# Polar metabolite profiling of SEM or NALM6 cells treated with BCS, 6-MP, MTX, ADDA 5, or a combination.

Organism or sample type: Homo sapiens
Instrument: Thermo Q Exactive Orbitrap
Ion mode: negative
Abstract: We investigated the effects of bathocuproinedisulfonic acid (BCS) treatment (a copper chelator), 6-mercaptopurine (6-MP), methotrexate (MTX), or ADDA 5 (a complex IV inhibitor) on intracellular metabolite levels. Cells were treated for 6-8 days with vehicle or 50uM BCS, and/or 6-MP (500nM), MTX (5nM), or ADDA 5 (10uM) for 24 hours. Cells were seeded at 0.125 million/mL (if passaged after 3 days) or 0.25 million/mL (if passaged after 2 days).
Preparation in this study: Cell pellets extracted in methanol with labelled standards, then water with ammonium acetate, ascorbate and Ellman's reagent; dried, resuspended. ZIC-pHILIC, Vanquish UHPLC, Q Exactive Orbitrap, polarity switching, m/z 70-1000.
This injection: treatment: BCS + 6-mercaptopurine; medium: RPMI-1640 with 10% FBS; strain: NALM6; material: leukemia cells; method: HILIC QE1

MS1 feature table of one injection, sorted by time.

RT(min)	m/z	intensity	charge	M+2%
4.81	154.981	2.2e6	-	-
4.81	170.010	1.7e6	-	-
4.81	322.981	1.6e6	1	-
4.81	185.987	1.6e6	-	-
4.81	229.083	1.5e6	-	-
4.81	255.234	1.3e6	-	-
4.81	327.944	1.1e6	-	-
4.81	233.972	1.1e6	-	-
4.81	261.062	1.1e6	-	-
4.81	365.975	1.1e6	-	-
4.81	184.979	8.4e5	-	-
4.81	225.052	8.2e5	-	-
4.81	167.989	8.0e5	-	-
4.81	139.023	7.5e5	-	-
4.81	178.992	6.5e5	-	-
4.81	231.051	6.3e5	-	-
4.81	321.002	5.5e5	-	-
4.81	319.969	5.2e5	-	-
4.81	263.962	4.3e5	-	-
4.83	351.012	2.7e6	1	10
4.83	380.987	2.1e6	-	-
4.83	395.016	7.6e5	-	-
4.84	233.030	4.4e6	-	-
4.84	249.062	3.0e6	-	-
4.84	347.043	2.9e6	-	-
4.84	350.010	1.7e6	-	-
4.84	99.009	1.7e6	-	-
4.84	379.979	1.4e6	-	-
4.84	83.025	1.1e6	-	-
4.84	145.014	7.7e5	-	-
4.84	346.046	7.6e5	-	-
4.84	378.971	7.3e5	-	-
4.84	294.994	7.0e5	-	-
4.84	383.977	6.3e5	-	-
4.84	289.037	5.8e5	-	-
4.84	270.043	5.4e5	-	-
4.84	83.014	4.7e5	-	-
4.84	291.009	4.4e5	-	-
4.84	295.885	4.4e5	-	-
4.87	85.004	1.3e6	-	-
4.92	364.991	6.2e6	-	-
4.92	233.031	5.2e6	-	-
4.92	275.980	4.6e6	-	-
4.92	273.977	4.5e6	1	-
4.92	303.975	4.4e6	1	7
4.92	101.025	4.3e6	-	-
4.92	426.938	3.6e6	1	17
4.92	347.043	3.4e6	1	-
4.92	232.974	3.3e6	-	-
4.92	351.012	3.1e6	1	10
4.92	416.947	2.8e6	-	-
4.92	261.981	2.5e6	-	-
4.92	233.982	2.2e6	-	-
4.92	152.035	2.1e6	-	-
4.92	391.034	2.1e6	-	-
4.92	382.966	2.1e6	-	-
4.92	377.034	2.1e6	-	-
4.92	245.981	1.7e6	-	-
4.92	379.979	1.5e6	-	-
4.92	227.005	1.5e6	-	-
4.92	229.083	1.5e6	-	-
4.92	85.030	1.5e6	-	-
4.92	367.007	1.4e6	-	-
4.92	274.001	1.4e6	-	-
4.92	242.982	1.2e6	-	-
4.92	230.982	1.1e6	-	-
4.92	244.974	1.0e6	-	-
4.92	383.978	9.9e5	-	-
4.92	171.030	9.6e5	-	-
4.92	261.062	8.8e5	-	-
4.92	443.096	8.8e5	-	-
4.92	301.011	7.8e5	-	-
4.92	343.967	7.1e5	-	-
4.92	321.985	6.7e5	-	-
4.92	104.035	5.4e5	-	-
4.92	277.975	5.3e5	-	-
4.92	367.973	5.1e5	-	-
4.92	593.981	5.1e5	-	-
4.94	586.993	4.3e6	1	-
4.94	449.075	1.6e6	-	-
4.94	293.176	6.5e5	-	-
4.95	625.950	6.3e6	1	17
4.95	269.039	6.2e6	1	-
4.95	249.062	4.7e6	1	-
4.95	272.003	3.1e6	-	-
4.95	812.921	2.8e6	-	-
4.95	410.960	2.6e6	-	-
4.95	350.010	2.5e6	-	-
4.95	154.058	2.2e6	-	-
4.95	492.933	2.2e6	-	-
4.95	277.944	2.2e6	-	-
4.95	380.987	2.2e6	-	-
4.95	395.000	2.1e6	-	-
4.95	337.013	1.8e6	-	-
4.95	255.233	1.5e6	-	-
4.95	426.955	1.5e6	-	-
4.95	148.044	1.3e6	-	-
4.95	352.972	1.2e6	-	-
4.95	306.020	1.1e6	-	-
4.95	305.052	1.0e6	-	-
